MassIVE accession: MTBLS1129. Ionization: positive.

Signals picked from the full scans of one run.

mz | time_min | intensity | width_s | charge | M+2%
459.218 | 6.62 | 4.4e4 | 4 | 1 | 11
506.331 | 6.62 | 4.3e4 | 1 | - | -
358.367 | 6.62 | 3.8e4 | 3 | 1 | 5
502.260 | 6.62 | 3.1e4 | 4 | 1 | -
508.378 | 6.63 | 2.1e5 | 3 | 1 | -
273.667 | 6.63 | 3.6e4 | 3 | 2 | -
530.358 | 6.63 | 3.3e4 | 3 | 1 | -
570.353 | 6.64 | 1.2e5 | 3 | 1 | 4
548.369 | 6.64 | 6.9e5 | 3 | 1 | 3
293.662 | 6.64 | 9.4e4 | 3 | 2 | -
468.310 | 6.65 | 9.5e4 | 3 | 1 | 3
532.341 | 6.67 | 4.0e4 | 2 | 1 | -
510.357 | 6.68 | 4.7e5 | 3 | 1 | 3
274.656 | 6.68 | 6.1e4 | 3 | 2 | -
327.252 | 6.71 | 5.4e5 | 3 | 1 | 1
305.269 | 6.71 | 4.4e4 | 3 | 1 | 3
371.275 | 6.71 | 4.2e4 | 3 | 1 | -
452.313 | 6.73 | 1.3e5 | 4 | 1 | -
490.327 | 6.80 | 7.2e4 | 3 | 1 | 5
536.370 | 6.80 | 5.3e4 | 4 | - | -
452.313 | 6.85 | 2.8e5 | 3 | 1 | 5
428.373 | 6.85 | 3.3e5 | 3 | 1 | 4
482.325 | 6.88 | 1.8e5 | 3 | 1 | 3
341.307 | 6.88 | 1.1e5 | 3 | 1 | -
454.387 | 6.90 | 5.1e4 | 3 | 1 | 3
524.372 | 6.90 | 5.0e5 | 3 | 1 | 3
546.353 | 6.90 | 1.1e5 | 3 | 1 | 3
104.106 | 6.90 | 4.4e4 | 4 | 1 | -
425.215 | 7.00 | 2.2e5 | 3 | 1 | 2
214.920 | 7.01 | 8.4e5 | 2 | - | -
84.960 | 7.01 | 6.9e5 | 1 | - | -
550.388 | 7.02 | 8.0e4 | 3 | 1 | -
782.564 | 7.02 | 6.3e4 | 2 | 1 | -
572.368 | 7.02 | 5.0e4 | 2 | 1 | -
780.551 | 7.02 | 3.5e4 | 2 | - | -
520.272 | 7.02 | 1.1e5 | 3 | 1 | -
482.326 | 7.03 | 3.5e6 | 4 | 1 | 3
504.307 | 7.03 | 5.2e5 | 3 | 1 | -
464.315 | 7.03 | 3.4e5 | 3 | 1 | 2
341.307 | 7.03 | 2.6e5 | 4 | 1 | 2
482.549 | 7.03 | 1.9e5 | 3 | 1 | -
260.641 | 7.03 | 1.9e5 | 4 | 2 | -
501.298 | 7.03 | 8.4e4 | 3 | 2 | -
477.230 | 7.03 | 7.7e4 | 3 | 1 | -
482.722 | 7.03 | 7.2e4 | 3 | - | -
482.834 | 7.03 | 5.2e4 | 3 | 1 | -
522.322 | 7.04 | 1.5e5 | 3 | 2 | -
524.376 | 7.05 | 5.0e6 | 4 | 1 | 7
524.605 | 7.05 | 4.7e5 | 3 | 1 | -
524.786 | 7.05 | 2.0e5 | 3 | 1 | -
524.902 | 7.05 | 1.5e5 | 3 | - | -
525.901 | 7.05 | 9.7e4 | 3 | - | -
526.042 | 7.05 | 6.1e4 | 3 | - | -
627.469 | 7.05 | 3.6e4 | 2 | 1 | 7
546.353 | 7.06 | 2.6e6 | 4 | 1 | 3
281.666 | 7.06 | 5.3e5 | 3 | 2 | -
543.344 | 7.06 | 1.8e5 | 3 | 2 | -
562.328 | 7.06 | 1.3e5 | 4 | 1 | 8
506.359 | 7.06 | 7.7e4 | 3 | 1 | -
546.592 | 7.06 | 1.1e5 | 4 | 1 | -
487.277 | 7.06 | 8.8e4 | 4 | 1 | -
608.324 | 7.06 | 8.6e4 | 4 | 1 | 4
104.107 | 7.08 | 1.1e5 | 9 | 1 | -
508.341 | 7.13 | 2.8e5 | 3 | 1 | 3
530.322 | 7.13 | 3.3e4 | 3 | 1 | -
550.388 | 7.15 | 1.6e6 | 3 | 1 | 3
572.368 | 7.15 | 4.0e5 | 3 | 1 | 3
294.673 | 7.15 | 1.2e5 | 3 | 2 | -
550.624 | 7.15 | 6.6e4 | 3 | 1 | -
341.178 | 7.20 | 4.1e4 | 3 | 1 | -
303.231 | 7.21 | 2.2e5 | 3 | 1 | 2
725.554 | 7.21 | 6.4e4 | 6 | - | -
252.643 | 7.22 | 1.6e5 | 4 | 2 | -
485.304 | 7.22 | 9.1e4 | 3 | 2 | -
461.234 | 7.22 | 7.5e4 | 4 | 1 | -
445.269 | 7.22 | 3.9e4 | 3 | 1 | -
466.332 | 7.23 | 4.1e6 | 5 | 1 | 20
488.312 | 7.23 | 8.9e5 | 3 | 1 | -
466.549 | 7.23 | 4.4e5 | 3 | 1 | -
466.721 | 7.23 | 1.6e5 | 3 | - | -
466.827 | 7.23 | 1.1e5 | 3 | - | -
294.315 | 7.23 | 1.1e5 | 3 | 1 | 2
504.280 | 7.23 | 9.6e4 | 4 | 1 | 10
490.326 | 7.23 | 7.9e4 | 4 | 1 | -
467.828 | 7.23 | 6.1e4 | 2 | - | -
456.404 | 7.24 | 2.0e5 | 2 | 1 | 3
508.376 | 7.24 | 1.6e5 | 3 | 1 | -
510.391 | 7.25 | 2.5e5 | 3 | 1 | 3
530.357 | 7.25 | 4.2e4 | 3 | 1 | -
532.378 | 7.25 | 1.3e5 | 3 | 1 | -
482.420 | 7.26 | 4.4e4 | 3 | 1 | 4
526.314 | 7.27 | 2.6e5 | 9 | 1 | 3
548.296 | 7.28 | 5.8e4 | 10 | 1 | -
492.345 | 7.31 | 5.0e5 | 3 | 1 | 5
514.326 | 7.31 | 4.2e4 | 3 | 1 | -
735.415 | 7.41 | 3.2e4 | 3 | 1 | 12
492.345 | 7.42 | 1.7e5 | 3 | - | -
493.340 | 7.42 | 3.2e4 | 2 | - | -
538.386 | 7.43 | 3.5e4 | 3 | 1 | -
367.194 | 7.46 | 2.2e5 | 3 | 1 | -
329.246 | 7.46 | 1.9e6 | 3 | 1 | 1
373.210 | 7.46 | 1.3e5 | 3 | 1 | -
311.236 | 7.46 | 1.2e5 | 3 | 1 | -
385.167 | 7.46 | 9.5e4 | 3 | 1 | 35
518.359 | 7.46 | 3.8e4 | 3 | 1 | 11
351.217 | 7.46 | 3.6e4 | 3 | 1 | 15
329.577 | 7.46 | 3.1e4 | 2 | 1 | -
480.345 | 7.47 | 3.2e4 | 4 | 1 | -
84.960 | 7.51 | 6.8e5 | 1 | - | -
279.093 | 7.51 | 4.3e4 | 11 | 1 | -
214.089 | 7.51 | 4.2e4 | 100 | 1 | -
237.222 | 7.54 | 6.0e4 | 3 | - | -
735.398 | 7.55 | 3.6e5 | 3 | 1 | 10
742.501 | 7.55 | 1.6e5 | 2 | 1 | -
714.469 | 7.56 | 1.5e5 | 2 | 1 | -
473.193 | 7.56 | 1.2e5 | 2 | 1 | 4
307.129 | 7.56 | 3.7e4 | 2 | - | -
719.427 | 7.56 | 2.0e6 | 3 | 1 | 7
719.696 | 7.56 | 8.9e4 | 3 | 1 | -
343.195 | 7.58 | 1.5e5 | 4 | 1 | 2
305.248 | 7.58 | 3.6e6 | 3 | 1 | 1
717.409 | 7.58 | 5.5e5 | 2 | 1 | -
287.239 | 7.58 | 3.9e5 | 3 | - | -
361.167 | 7.58 | 1.6e5 | 4 | 1 | 35
349.211 | 7.58 | 1.5e5 | 3 | 1 | -
269.227 | 7.58 | 1.3e5 | 3 | - | -
810.595 | 7.58 | 8.3e4 | 3 | - | -
305.565 | 7.58 | 7.6e4 | 3 | 1 | -
288.239 | 7.58 | 6.5e4 | 3 | 1 | -
766.568 | 7.58 | 5.9e4 | 3 | 1 | 63
828.550 | 7.58 | 4.3e4 | 3 | - | -
788.615 | 7.58 | 4.3e4 | 35 | 1 | -
733.384 | 7.58 | 4.1e4 | 2 | 1 | -
235.169 | 7.58 | 3.6e4 | 3 | 1 | -
782.568 | 7.59 | 8.4e5 | 3 | 1 | -
760.585 | 7.59 | 5.2e5 | 41 | 1 | 6
780.551 | 7.59 | 4.6e5 | 3 | 1 | -
758.567 | 7.59 | 2.9e5 | 38 | 1 | -
808.582 | 7.59 | 2.0e5 | 3 | 1 | -
725.554 | 7.59 | 2.0e5 | 3 | - | -
703.572 | 7.59 | 1.8e5 | 33 | 1 | 19
786.600 | 7.59 | 1.4e5 | 35 | 1 | -
221.154 | 7.59 | 6.6e4 | 3 | 1 | -
752.521 | 7.59 | 6.0e4 | 3 | 1 | -
804.549 | 7.59 | 5.8e4 | 3 | 1 | -
778.537 | 7.59 | 4.9e4 | 3 | 1 | -
754.534 | 7.59 | 4.3e4 | 3 | 1 | -
744.588 | 7.59 | 3.7e4 | 41 | 1 | 62
730.538 | 7.59 | 3.6e4 | 39 | 1 | -
270.279 | 7.59 | 3.2e4 | 2 | 1 | -
480.346 | 7.60 | 1.4e5 | 3 | 1 | 7
368.426 | 7.61 | 6.8e4 | 3 | 1 | 3
282.277 | 7.61 | 3.2e4 | 4 | 1 | -
331.264 | 7.66 | 4.8e5 | 2 | 1 | 2
375.227 | 7.67 | 3.5e4 | 3 | 1 | -
782.569 | 7.69 | 1.5e6 | 3 | 1 | 11
263.237 | 7.69 | 8.7e5 | 3 | 1 | 1
780.551 | 7.69 | 8.0e5 | 3 | 1 | -
725.554 | 7.69 | 3.9e5 | 3 | 1 | 15
808.582 | 7.69 | 3.9e5 | 3 | 1 | -
245.227 | 7.69 | 2.0e5 | 3 | 1 | -
337.169 | 7.69 | 1.8e5 | 4 | 1 | 34
806.564 | 7.69 | 1.8e5 | 3 | 1 | -
810.596 | 7.69 | 1.4e5 | 3 | 1 | 9
752.521 | 7.69 | 1.2e5 | 3 | 1 | -
804.549 | 7.69 | 1.2e5 | 3 | 1 | -
766.569 | 7.69 | 1.1e5 | 3 | 1 | 61
778.534 | 7.69 | 1.1e5 | 3 | 1 | -
828.550 | 7.69 | 9.0e4 | 3 | 1 | 23
754.534 | 7.69 | 7.4e4 | 3 | 1 | -
782.850 | 7.69 | 5.6e4 | 3 | 1 | -
469.231 | 7.69 | 5.4e4 | 3 | 1 | -
281.247 | 7.69 | 5.2e4 | 3 | - | -
447.248 | 7.69 | 4.3e4 | 8 | 1 | -
832.582 | 7.69 | 3.9e4 | 3 | - | -
319.194 | 7.69 | 3.3e4 | 4 | 1 | -
246.228 | 7.69 | 3.2e4 | 3 | - | -
407.256 | 7.69 | 3.1e4 | 9 | 1 | -
325.211 | 7.69 | 3.6e4 | 3 | 1 | -
850.551 | 7.69 | 3.5e4 | 4 | 1 | 14
313.272 | 7.73 | 3.9e4 | 3 | 1 | -
510.354 | 7.78 | 1.6e5 | 3 | 1 | -
532.356 | 7.78 | 4.2e4 | 2 | - | -
282.222 | 7.79 | 7.0e4 | 3 | 1 | -
552.401 | 7.80 | 2.4e5 | 3 | 1 | 4
574.382 | 7.80 | 1.2e5 | 3 | 1 | -
331.263 | 7.81 | 4.3e4 | 3 | 1 | -
536.370 | 7.83 | 5.6e4 | 3 | - | -
578.418 | 7.84 | 4.9e4 | 3 | 1 | -
307.264 | 7.85 | 1.5e5 | 3 | 1 | 2
198.185 | 7.85 | 7.1e4 | 106 | 1 | -
363.182 | 7.85 | 4.1e4 | 3 | 1 | 35
196.171 | 7.85 | 2.1e5 | 86 | 1 | -
90.508 | 7.90 | 4.0e4 | 25 | - | -
139.987 | 7.91 | 1.0e5 | 25 | - | -
141.984 | 7.91 | 3.4e4 | 25 | 1 | -
532.383 | 7.92 | 4.8e4 | 39 | - | -
488.358 | 7.92 | 3.1e4 | 70 | - | -
494.363 | 7.98 | 2.7e6 | 4 | 1 | -
516.344 | 7.98 | 7.0e5 | 4 | 1 | -
494.586 | 7.98 | 1.1e5 | 4 | 1 | -
538.327 | 7.98 | 7.8e4 | 4 | 1 | -
494.763 | 7.98 | 4.0e4 | 3 | - | -
333.280 | 8.01 | 7.2e4 | 3 | 1 | -
520.378 | 8.02 | 3.2e5 | 3 | 1 | -
496.374 | 8.02 | 1.7e5 | 4 | 1 | -
542.358 | 8.02 | 1.1e5 | 3 | 1 | -
518.359 | 8.02 | 7.4e4 | 3 | 1 | -
675.542 | 8.02 | 7.0e4 | 11 | 1 | -
406.330 | 8.03 | 1.1e5 | 5 | 1 | 3
338.342 | 8.03 | 9.0e4 | 3 | 1 | -
538.424 | 8.04 | 6.1e4 | 3 | 1 | -
546.392 | 8.12 | 3.6e4 | 3 | 1 | -
782.565 | 8.14 | 1.8e6 | 3 | 1 | 10
780.551 | 8.14 | 9.0e5 | 3 | 1 | -
808.582 | 8.14 | 4.7e5 | 3 | 1 | 30
725.554 | 8.14 | 3.8e5 | 3 | 1 | 21
804.549 | 8.14 | 2.9e5 | 3 | 1 | -
778.534 | 8.14 | 2.2e5 | 3 | 1 | -
806.564 | 8.14 | 2.1e5 | 3 | 1 | -
752.521 | 8.14 | 1.5e5 | 3 | 1 | -
697.523 | 8.14 | 1.2e5 | 3 | 1 | 6
754.535 | 8.14 | 9.0e4 | 3 | 1 | -
782.850 | 8.14 | 6.8e4 | 3 | 1 | -
265.253 | 8.14 | 4.0e4 | 4 | - | -
850.552 | 8.14 | 3.5e4 | 3 | 1 | 13
830.566 | 8.15 | 1.6e5 | 3 | 1 | -
766.568 | 8.15 | 1.3e5 | 3 | 1 | 55
723.539 | 8.15 | 1.2e5 | 3 | 1 | -
828.550 | 8.15 | 1.1e5 | 3 | 1 | -
756.551 | 8.15 | 9.5e4 | 14 | 1 | -
495.246 | 8.15 | 8.2e4 | 3 | 1 | 3
473.264 | 8.15 | 7.4e4 | 8 | 1 | 3
493.312 | 8.15 | 4.7e4 | 53 | - | -
449.288 | 8.15 | 4.1e4 | 68 | 1 | -
537.340 | 8.15 | 4.0e4 | 18 | 1 | -
310.310 | 8.21 | 3.1e4 | 3 | 1 | -
284.295 | 8.23 | 3.2e4 | 4 | 1 | -
413.266 | 8.59 | 4.3e5 | 3 | 1 | 2
391.283 | 8.59 | 5.4e4 | 3 | 1 | 7
338.342 | 8.75 | 2.6e5 | 3 | 1 | 2
279.096 | 9.00 | 4.6e4 | 2 | 1 | -
553.388 | 9.55 | 3.9e4 | 3 | 1 | 9
279.094 | 10.50 | 3.7e4 | 1 | 1 | -
124.088 | 10.52 | 4.7e5 | 6 | - | -
125.084 | 10.54 | 3.3e4 | 144 | - | -
102.127 | 10.55 | 3.2e4 | 6 | 1 | -
144.982 | 10.58 | 2.2e6 | 2 | 1 | 41
103.956 | 10.58 | 1.3e6 | 2 | 1 | 41
413.266 | 10.58 | 5.4e4 | 2 | 1 | -
147.103 | 10.58 | 4.5e4 | 2 | - | -
106.059 | 10.58 | 3.1e4 | 2 | - | -
493.312 | 10.58 | 9.3e4 | 2 | 1 | -
537.338 | 10.58 | 7.7e4 | 2 | 1 | -
449.288 | 10.58 | 7.6e4 | 3 | 1 | 3
581.367 | 10.58 | 6.1e4 | 2 | 1 | -
405.261 | 10.58 | 5.4e4 | 3 | 1 | -
165.112 | 10.58 | 4.2e4 | 1 | - | -
625.390 | 10.58 | 4.1e4 | 2 | 1 | -
158.963 | 10.58 | 3.1e4 | 3 | - | -
261.130 | 10.59 | 4.4e4 | 2 | - | -
850.552 | 10.59 | 6.0e5 | 1 | 1 | 7
725.554 | 10.59 | 2.7e5 | 1 | - | -
848.540 | 10.59 | 2.4e5 | 1 | 1 | -
798.541 | 10.59 | 2.0e5 | 1 | 1 | -
876.568 | 10.59 | 1.8e5 | 1 | - | -
822.525 | 10.59 | 1.1e5 | 1 | - | -
824.547 | 10.59 | 1.0e5 | 1 | 1 | -
247.167 | 10.59 | 8.4e4 | 1 | - | -
878.579 | 10.59 | 6.3e4 | 2 | - | -
349.183 | 10.59 | 6.2e4 | 2 | 1 | -
230.138 | 10.59 | 5.7e4 | 6 | - | -
305.155 | 10.59 | 4.2e4 | 2 | 1 | -
782.566 | 10.60 | 3.2e6 | 2 | 1 | -
780.551 | 10.60 | 1.4e6 | 2 | 1 | -
808.582 | 10.60 | 1.0e6 | 2 | 1 | -
806.564 | 10.60 | 5.8e5 | 2 | 1 | -
754.537 | 10.60 | 4.9e5 | 2 | 1 | -
832.578 | 10.60 | 2.6e5 | 1 | 1 | -
756.549 | 10.60 | 1.9e5 | 2 | - | -
768.575 | 10.60 | 1.5e5 | 2 | 1 | -
782.850 | 10.60 | 1.2e5 | 1 | - | -
804.551 | 10.60 | 1.1e5 | 2 | - | -
766.568 | 10.60 | 9.8e4 | 2 | 1 | -
834.592 | 10.60 | 8.2e4 | 2 | 1 | -
830.563 | 10.60 | 3.6e4 | 2 | - | -
728.542 | 10.60 | 3.4e4 | 2 | - | -
723.493 | 10.60 | 3.4e4 | 2 | - | -
786.599 | 10.60 | 1.6e6 | 2 | 1 | -
784.580 | 10.60 | 1.2e6 | 2 | 1 | -
810.596 | 10.60 | 7.4e5 | 2 | 1 | 12
214.918 | 10.60 | 3.2e5 | 2 | - | -
703.572 | 10.60 | 3.2e5 | 2 | 1 | -
744.578 | 10.60 | 1.9e5 | 2 | 1 | -
255.942 | 10.60 | 1.1e5 | 2 | - | -
758.849 | 10.60 | 7.8e4 | 2 | - | -
794.594 | 10.60 | 7.1e4 | 2 | - | -
706.539 | 10.60 | 6.4e4 | 2 | 1 | -
239.966 | 10.60 | 6.0e4 | 2 | - | -
778.550 | 10.60 | 5.8e4 | 2 | 2 | -
779.557 | 10.60 | 5.6e4 | 1 | - | -
391.773 | 10.60 | 5.3e4 | 2 | - | -
344.875 | 10.60 | 5.0e4 | 1 | - | -
844.532 | 10.60 | 4.9e4 | 2 | 1 | 15
792.562 | 10.60 | 4.5e4 | 1 | 2 | -
836.611 | 10.60 | 4.3e4 | 2 | 1 | 22
198.939 | 10.60 | 3.6e4 | 2 | - | -
372.270 | 10.60 | 3.5e4 | 2 | 2 | -
474.830 | 10.60 | 3.5e4 | 1 | - | -
232.927 | 10.60 | 3.5e4 | 2 | - | -
791.560 | 10.60 | 3.4e4 | 2 | - | -
760.586 | 10.61 | 5.5e6 | 2 | 1 | 6
758.567 | 10.61 | 2.6e6 | 2 | 1 | -
732.555 | 10.61 | 9.3e5 | 2 | 1 | -
788.614 | 10.61 | 5.5e5 | 2 | 1 | -
399.768 | 10.61 | 3.7e5 | 2 | 2 | -
734.566 | 10.61 | 3.3e5 | 2 | 1 | 5
478.330 | 10.61 | 2.9e5 | 2 | 1 | 4
746.589 | 10.61 | 2.1e5 | 2 | 1 | 11
398.762 | 10.61 | 2.1e5 | 2 | 2 | -
760.863 | 10.61 | 2.0e5 | 2 | - | -
705.587 | 10.61 | 1.6e5 | 2 | - | -
504.344 | 10.61 | 1.1e5 | 2 | 1 | -
412.776 | 10.61 | 1.1e5 | 2 | 2 | -
772.608 | 10.61 | 8.8e4 | 2 | 1 | 63
411.770 | 10.61 | 8.3e4 | 2 | 2 | -
385.754 | 10.61 | 7.8e4 | 2 | 2 | -
724.518 | 10.61 | 7.4e4 | 2 | - | -
371.262 | 10.61 | 7.3e4 | 2 | 2 | -
718.569 | 10.61 | 6.4e4 | 2 | 1 | 33
752.555 | 10.61 | 6.0e4 | 2 | - | -
770.606 | 10.61 | 5.4e4 | 1 | 1 | -
184.072 | 10.61 | 5.2e4 | 2 | - | -
413.783 | 10.61 | 5.2e4 | 2 | 2 | -
813.679 | 10.61 | 5.1e4 | 2 | - | -
321.210 | 10.61 | 4.6e4 | 2 | 1 | -
750.535 | 10.61 | 4.5e4 | 2 | 1 | -
464.748 | 10.61 | 4.4e4 | 1 | 2 | -
424.776 | 10.61 | 4.3e4 | 2 | 2 | -
700.526 | 10.61 | 4.3e4 | 2 | 1 | -
506.360 | 10.61 | 4.0e4 | 2 | 1 | -
392.777 | 10.61 | 3.9e4 | 2 | - | -
814.634 | 10.61 | 3.7e4 | 2 | - | -
319.193 | 10.61 | 3.7e4 | 2 | 1 | -
603.533 | 10.61 | 3.6e4 | 3 | 1 | -
386.760 | 10.61 | 3.2e4 | 2 | - | -
702.541 | 10.61 | 3.2e4 | 2 | - | -
392.280 | 10.61 | 3.1e4 | 2 | - | -
757.538 | 10.61 | 3.1e4 | 2 | - | -
139.987 | 10.61 | 2.7e5 | 3 | 1 | 33
230.889 | 10.61 | 4.8e4 | 2 | - | -
271.916 | 10.61 | 4.7e4 | 10 | - | -
98.960 | 10.62 | 4.7e4 | 3 | - | -
137.987 | 10.62 | 8.8e4 | 5 | 1 | -
165.987 | 10.62 | 3.5e4 | 3 | - | -
96.960 | 10.63 | 5.6e4 | 6 | - | -
124.086 | 10.64 | 6.2e4 | 5 | - | -
172.955 | 10.64 | 4.9e4 | 3 | - | -
142.976 | 10.64 | 4.7e4 | 9 | - | -
131.928 | 10.64 | 3.2e4 | 3 | - | -
89.507 | 10.65 | 4.6e4 | 18 | - | -
128.951 | 10.66 | 2.0e5 | 38 | 1 | -
169.977 | 10.66 | 3.1e4 | 25 | - | -
125.987 | 10.69 | 2.7e5 | 15 | - | -
158.960 | 10.69 | 8.5e4 | 15 | - | -
97.991 | 10.69 | 6.6e4 | 15 | - | -
130.967 | 10.70 | 3.1e5 | 14 | 1 | 1
208.942 | 10.73 | 3.3e4 | 16 | - | -
154.989 | 10.93 | 6.7e4 | 33 | - | -
113.964 | 10.95 | 3.6e5 | 40 | - | -
84.960 | 11.00 | 8.4e5 | 1 | - | -
298.045 | 11.00 | 7.7e4 | 1 | - | -
215.923 | 11.00 | 3.7e4 | 2 | - | -
141.960 | 11.01 | 3.3e5 | 41 | - | -
182.985 | 11.01 | 4.2e4 | 28 | - | -
84.960 | 11.50 | 9.2e5 | 1 | - | -
298.045 | 11.50 | 1.0e5 | 1 | - | -
232.930 | 11.50 | 8.5e4 | 1 | - | -
241.981 | 11.50 | 3.8e4 | 3 | - | -
